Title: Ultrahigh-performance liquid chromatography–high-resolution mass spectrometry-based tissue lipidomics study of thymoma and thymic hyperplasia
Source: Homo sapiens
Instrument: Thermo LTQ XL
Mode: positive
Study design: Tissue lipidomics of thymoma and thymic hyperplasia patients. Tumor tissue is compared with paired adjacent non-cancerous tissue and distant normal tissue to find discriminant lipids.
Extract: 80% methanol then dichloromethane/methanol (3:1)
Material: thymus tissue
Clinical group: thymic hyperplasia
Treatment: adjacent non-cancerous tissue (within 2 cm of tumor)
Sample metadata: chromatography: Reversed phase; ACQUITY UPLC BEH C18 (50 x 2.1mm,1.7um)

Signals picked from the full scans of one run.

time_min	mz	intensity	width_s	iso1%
6.11	698.190	9.0e3	13	-
6.12	715.551	4.4e4	11	88
6.12	685.565	2.4e4	13	46
6.12	703.796	1.8e4	13	47
6.12	703.780	1.8e4	9	80
6.12	703.864	1.6e4	12	70
6.12	704.420	1.5e4	10	85
6.12	703.301	1.4e4	13	113
6.12	703.962	1.2e4	10	70
6.12	704.721	1.1e4	11	-
6.12	704.012	9.9e3	10	-
6.12	703.906	9.8e3	14	91
6.12	703.934	8.9e3	10	99
6.14	740.557	9.5e4	12	36
6.14	703.530	8.6e4	6	46
6.14	175.896	4.5e4	15	13
6.14	774.540	3.3e4	11	-
6.14	703.446	3.0e4	9	65
6.14	703.307	2.3e4	7	70
6.14	200.181	2.3e4	13	-
6.14	703.853	2.1e4	8	60
6.14	156.241	2.0e4	6	-
6.14	742.532	1.9e4	10	-
6.14	727.561	1.6e4	15	-
6.14	704.448	1.5e4	14	-
6.14	705.397	1.3e4	13	-
6.14	885.617	1.3e4	18	-
6.14	703.914	1.3e4	8	92
6.14	771.548	1.3e4	15	-
6.14	704.763	1.1e4	15	-
6.14	702.576	1.0e4	11	-
6.14	703.941	1.0e4	9	86
6.14	705.434	1.0e4	12	-
6.14	156.352	9.9e3	6	-
6.14	704.184	9.1e3	8	-
6.14	703.187	9.0e3	9	68
6.15	703.654	5.9e4	13	36
6.15	703.486	4.5e4	12	55
6.15	1067.336	2.3e4	9	-
6.15	703.382	1.9e4	4	158
6.15	1074.331	1.5e4	9	-
6.17	703.646	6.6e4	6	48
6.17	198.300	2.9e4	5	-
6.17	704.490	2.4e4	6	-
6.17	705.556	2.2e4	15	-
6.17	703.320	1.6e4	13	64
6.17	728.517	1.5e4	10	37
6.17	703.892	1.4e4	5	127
6.17	888.593	1.4e4	8	55
6.17	714.555	1.2e4	5	-
6.17	703.257	1.1e4	11	-
6.18	703.433	2.8e4	15	94
6.18	776.578	2.5e4	6	40
6.18	704.689	1.8e4	12	-
6.18	706.496	1.4e4	9	-
6.18	518.492	1.3e4	11	-
6.18	817.590	1.3e4	16	-
6.18	371.766	1.1e4	15	-
6.18	705.506	9.1e3	12	-
6.20	703.641	7.6e4	15	42
6.20	703.702	3.2e4	13	45
6.20	703.425	2.0e4	9	72
6.23	707.586	1.7e4	24	-
6.23	717.571	1.3e4	10	-
6.24	703.555	1.0e5	20	-
6.24	721.584	1.1e4	6	-
6.24	338.329	1.1e4	5	-
6.26	185.377	1.7e4	16	-
6.26	733.526	1.3e4	15	-
6.27	782.784	2.9e4	14	-
6.27	716.566	2.5e4	11	-
6.27	782.886	2.4e4	13	-
6.27	783.446	2.3e4	12	-
6.27	783.368	1.8e4	5	129
6.27	783.172	1.3e4	9	-
6.27	785.113	1.3e4	4	63
6.27	733.593	9.9e3	9	-
6.27	1145.845	9.9e3	8	-
6.29	782.485	7.9e4	12	-
6.29	704.558	4.1e4	16	-
6.29	755.554	2.4e4	16	-
6.29	784.527	2.4e4	14	-
6.29	784.634	2.1e4	7	-
6.29	782.260	2.0e4	16	-
6.29	1165.906	1.4e4	10	-
6.29	784.796	1.0e4	8	-
6.30	783.643	6.5e4	12	29
6.30	820.523	4.3e4	12	52
6.30	782.328	3.4e4	7	-
6.30	782.345	3.1e4	12	58
6.30	783.806	2.3e4	7	-
6.30	819.606	2.1e4	10	-
6.30	783.737	2.0e4	8	-
6.30	784.645	1.9e4	11	-
6.30	783.416	1.8e4	12	143
6.30	782.188	1.8e4	9	-
6.30	785.067	1.2e4	6	-
6.30	781.969	9.3e3	6	-
6.32	195.645	6.9e4	14	16
6.32	198.304	4.9e4	8	-
6.32	783.695	3.1e4	9	56
6.32	782.337	3.1e4	12	228
6.32	783.720	3.0e4	8	-
6.32	173.907	3.0e4	6	-
6.32	783.686	3.0e4	11	51
6.32	782.304	2.8e4	12	110
6.32	898.536	2.6e4	11	61
6.32	782.270	2.4e4	12	141
6.32	782.312	2.4e4	8	90
6.32	782.866	2.3e4	12	65
6.32	429.460	2.0e4	5	-
6.32	783.895	1.9e4	5	-
6.32	1184.838	1.8e4	4	-
6.32	818.052	1.7e4	4	-
6.32	783.819	1.5e4	8	-
6.32	200.177	1.3e4	19	-
6.32	776.254	1.3e4	12	-
6.32	783.145	1.2e4	7	-
6.32	618.421	1.2e4	5	-
6.32	870.541	1.2e4	16	-
6.32	198.224	1.2e4	12	-
6.32	736.565	1.1e4	8	-
6.32	1146.338	1.1e4	12	213
6.32	867.525	1.0e4	6	-
6.32	524.660	9.8e3	7	-
6.33	783.670	4.1e4	12	-
6.33	195.770	3.3e4	9	-
6.33	782.320	3.1e4	12	79
6.33	173.795	2.7e4	7	-
6.33	782.222	2.1e4	7	-
6.33	781.574	1.8e4	11	102
6.33	788.968	1.4e4	11	-
6.33	785.083	1.3e4	12	-
6.33	784.847	1.2e4	5	-
6.33	850.542	1.1e4	11	-
6.35	782.514	9.2e4	15	78
6.35	198.302	5.5e4	6	-
6.35	782.244	2.4e4	10	134
6.35	782.287	2.3e4	12	144
6.35	782.857	2.2e4	8	-
6.35	782.279	2.2e4	12	151
6.35	429.453	2.2e4	25	-
6.35	782.206	2.1e4	9	-
6.35	793.559	2.1e4	10	98
6.35	801.540	2.0e4	9	109
6.35	966.266	1.7e4	7	-
6.35	783.831	1.7e4	7	-
6.35	782.919	1.6e4	8	120
6.35	782.178	1.5e4	11	-
6.35	783.842	1.3e4	10	-
6.35	783.954	1.3e4	9	-
6.35	618.410	1.3e4	25	-
6.35	315.519	1.2e4	11	-
6.35	756.056	1.1e4	13	-
6.36	782.651	8.1e4	11	41
6.36	782.460	6.6e4	11	44
6.36	782.444	4.7e4	11	71
6.36	783.654	4.4e4	7	43
6.36	200.181	3.7e4	12	-
6.36	782.369	3.6e4	13	40
6.36	818.603	3.1e4	11	-
6.36	782.767	3.0e4	13	78
6.36	783.745	2.2e4	11	-
6.36	782.907	1.8e4	10	69
6.36	791.555	1.8e4	5	-
6.36	782.850	1.8e4	17	-
6.36	782.930	1.8e4	12	-
6.36	783.339	1.6e4	11	188
6.36	782.119	1.6e4	9	-
6.36	784.709	1.5e4	9	-
6.36	762.047	1.2e4	22	96
6.36	198.386	1.2e4	16	-
6.36	241.568	1.1e4	17	-
6.36	785.030	1.0e4	5	-
6.36	122.125	9.5e3	32	-
6.38	782.680	5.8e4	9	51
6.38	784.615	4.5e4	12	52
6.38	782.730	4.2e4	11	54
6.38	782.411	3.7e4	12	77
6.38	195.896	3.2e4	14	-
6.38	782.253	2.6e4	11	118
6.38	273.494	2.3e4	9	-
6.38	800.714	2.0e4	20	-
6.38	782.229	1.9e4	8	-
6.38	866.519	1.9e4	12	-
6.38	410.761	1.7e4	7	-
6.38	783.811	1.5e4	4	-
6.38	782.941	1.4e4	16	-
6.38	200.184	1.2e4	12	-
6.38	113.107	1.1e4	7	-
6.38	198.221	9.9e3	5	-
6.38	810.524	9.8e3	5	-
6.39	904.590	5.9e4	12	69
6.39	783.479	2.2e4	12	-
6.39	198.857	1.6e4	10	-
6.39	782.196	1.4e4	16	-
6.41	755.052	2.2e4	16	-
6.41	783.795	2.0e4	11	-
6.41	703.497	1.9e4	12	-
6.41	808.324	1.2e4	7	-
6.42	809.621	7.3e4	9	28
6.42	928.589	7.3e4	9	55
6.42	809.553	5.9e4	8	26
6.42	202.149	2.8e4	13	-
6.42	742.575	2.6e4	17	50
6.42	733.581	2.4e4	10	72
6.42	809.674	1.6e4	7	-
6.42	741.530	1.3e4	16	-
6.42	768.062	1.1e4	7	-
6.42	137.045	9.6e3	8	-
6.44	200.178	3.1e4	7	-
6.44	429.456	2.1e4	4	-
6.44	704.630	1.9e4	8	-
6.44	732.612	1.9e4	10	-
6.44	704.540	1.7e4	13	-
6.44	815.051	1.7e4	5	-
6.44	661.527	1.4e4	9	-
6.44	202.400	1.4e4	10	-
6.44	371.264	9.4e3	8	-
6.45	703.618	4.5e4	9	41
6.45	830.565	4.2e4	14	54
6.45	198.308	3.8e4	4	-
6.45	782.733	2.0e4	7	-
6.45	846.540	1.5e4	27	-
6.45	754.575	1.5e4	14	73
6.45	705.602	1.3e4	8	-
6.45	736.566	9.2e3	9	-
6.47	808.651	5.8e4	9	54
6.47	884.614	4.1e4	12	57
6.47	808.666	3.7e4	12	-
6.47	809.648	2.5e4	8	-
6.47	808.704	1.7e4	8	56
6.47	703.668	1.4e4	9	-
6.47	509.503	1.4e4	7	-
6.47	703.461	1.3e4	5	-
6.47	704.639	1.2e4	10	-
6.47	703.677	1.2e4	9	-
6.47	103.131	8.9e3	9	-
6.48	782.485	2.9e4	10	-
6.48	768.591	2.1e4	22	-
6.48	768.560	1.3e4	6	-
6.48	703.473	1.1e4	5	-
6.48	183.141	1.1e4	24	-
6.48	703.687	1.1e4	8	-
6.48	858.616	1.0e4	4	-
6.50	429.404	6.9e4	7	18
6.50	808.655	2.5e4	7	-
6.50	930.605	1.9e4	11	-
6.50	754.537	1.7e4	11	-
6.50	730.540	1.1e4	14	-
6.50	703.431	9.7e3	11	-
6.53	732.584	5.2e4	21	-
6.53	732.525	4.7e4	8	48
6.53	931.611	1.8e4	5	-
6.53	816.551	1.4e4	32	-
6.53	780.588	1.1e4	6	-
6.53	116.143	1.1e4	16	-
6.54	732.591	3.1e4	10	-
6.54	792.573	1.8e4	11	-
6.54	743.555	1.2e4	12	-
6.54	771.572	1.0e4	12	-
6.56	816.588	3.3e4	8	-
6.56	769.594	1.2e4	20	-
6.57	812.542	2.1e4	9	57
6.57	200.173	1.0e4	6	-
6.58	782.541	9.4e4	17	45
6.58	758.487	8.0e4	5	-
6.58	808.555	4.7e4	4	-
6.58	762.594	1.9e4	4	-
6.58	758.946	1.7e4	12	-
6.58	251.144	9.8e3	7	-
6.58	716.569	8.9e3	8	-
6.60	758.665	6.9e4	13	47
6.60	758.409	6.0e4	9	-
6.60	758.730	5.1e4	10	-
6.60	724.528	4.2e4	18	-
6.60	758.785	3.5e4	13	-
6.60	874.536	2.7e4	12	62
6.60	759.744	2.4e4	11	-
6.60	777.542	2.3e4	11	51
6.60	758.302	2.3e4	5	109
6.60	758.977	1.7e4	4	-
6.60	192.610	1.4e4	16	-
6.60	817.554	1.1e4	15	-
6.60	760.940	9.9e3	12	-
6.61	759.510	7.1e4	14	-
6.61	168.462	4.9e4	7	-
6.61	759.723	2.8e4	11	-
6.61	429.461	2.3e4	9	-
6.61	769.558	2.2e4	9	94
6.61	759.372	2.1e4	9	164
6.61	758.853	2.0e4	13	82
6.61	758.246	1.9e4	15	-
6.61	757.570	1.9e4	8	-
6.61	758.122	1.5e4	7	-
6.61	758.189	1.3e4	10	-
6.61	760.200	1.0e4	10	146
6.61	761.322	9.8e3	5	-
6.61	283.839	9.8e3	43	-
6.61	760.400	9.7e3	5	-
6.63	774.542	5.1e4	14	57
6.63	759.477	4.6e4	10	-
6.63	168.573	3.9e4	6	-
6.63	189.896	3.2e4	16	-
6.63	189.770	3.0e4	11	-
6.63	759.459	2.7e4	10	82
6.63	429.454	2.4e4	12	-
6.63	758.305	2.2e4	9	116
6.63	758.923	1.9e4	11	74
6.63	758.956	1.9e4	11	116
6.63	752.542	1.5e4	13	-
6.63	749.537	1.5e4	7	-
6.63	794.564	1.5e4	9	-
6.63	198.386	1.3e4	10	-
6.63	758.136	1.2e4	11	-
6.63	241.571	1.2e4	16	-
6.63	190.870	9.1e3	9	-
6.64	189.645	7.8e4	14	16
6.64	198.306	5.9e4	4	-
6.64	200.177	4.0e4	5	-
6.64	758.889	3.3e4	9	52
6.64	759.697	3.1e4	7	49
6.64	758.330	2.8e4	14	85
6.64	761.003	2.6e4	9	46
6.64	759.810	2.3e4	6	-
6.64	800.706	2.1e4	19	-
6.64	758.911	2.1e4	11	110
6.64	725.532	2.1e4	12	-
6.64	758.259	2.0e4	11	69
6.64	842.520	2.0e4	12	-
6.64	758.110	1.6e4	6	-
6.64	398.761	1.6e4	11	-
6.64	761.307	1.4e4	4	-
6.64	764.675	1.4e4	14	-
6.64	793.212	1.2e4	10	-
6.64	789.541	1.1e4	13	129
6.66	784.559	7.3e4	4	-
6.66	698.512	4.4e4	11	41
6.66	758.270	3.3e4	9	82
6.66	837.607	3.0e4	16	-
6.66	758.318	2.7e4	10	91
6.66	758.199	2.1e4	9	-
6.66	783.525	1.9e4	8	-
6.66	758.282	1.9e4	11	146
6.66	758.998	1.9e4	9	-
6.66	758.236	1.8e4	13	-
6.66	758.224	1.6e4	12	-
6.66	758.175	1.5e4	9	-
6.66	758.210	1.5e4	12	-
6.66	794.049	1.4e4	9	-
6.66	1141.909	1.3e4	27	-
6.66	198.224	1.1e4	10	-
6.66	760.953	1.1e4	7	130
6.66	320.975	9.6e3	25	-
6.67	758.476	1.0e5	11	-
6.67	758.649	9.9e4	14	48
6.67	758.673	9.1e4	9	48
6.67	796.523	4.0e4	11	43
6.67	758.367	3.6e4	13	121
6.67	786.609	3.5e4	7	-
6.67	758.875	2.7e4	13	64
6.67	782.499	2.6e4	13	-
6.67	966.272	2.3e4	16	-
6.67	758.864	2.3e4	11	62
6.67	782.470	2.0e4	13	-
6.67	618.414	1.7e4	19	-
6.67	758.063	1.6e4	7	-
6.67	758.160	1.3e4	10	-
6.69	198.309	5.8e4	6	-
6.69	759.489	4.2e4	11	-
6.69	200.180	4.0e4	5	-
6.69	758.448	3.6e4	7	77
6.69	828.557	2.1e4	10	69
6.69	758.291	2.1e4	11	135
6.69	759.429	2.1e4	14	88
6.69	759.355	1.9e4	16	133
6.69	758.965	1.9e4	8	114
6.69	710.511	1.5e4	15	-
6.69	200.129	9.2e3	15	-
6.70	758.842	2.3e4	16	83
6.70	718.595	1.6e4	10	-
6.70	113.107	1.0e4	10	-
6.70	1142.910	9.5e3	9	-
6.70	1197.840	9.5e3	7	-
6.72	759.515	6.6e4	4	24
6.72	784.521	5.1e4	11	47
6.72	783.540	4.1e4	11	-
6.72	820.583	2.0e4	16	-
6.72	821.587	1.9e4	8	-
6.72	808.637	1.5e4	23	-
6.72	783.643	1.3e4	11	-
6.72	651.500	1.3e4	7	-
6.72	732.593	1.3e4	4	-
6.72	743.579	1.1e4	23	-
6.73	784.514	4.4e4	12	54
6.73	784.682	1.9e4	13	-
6.73	784.425	1.9e4	7	-
6.73	856.580	1.8e4	10	-
6.73	830.565	1.4e4	9	-
6.73	785.674	1.4e4	8	-
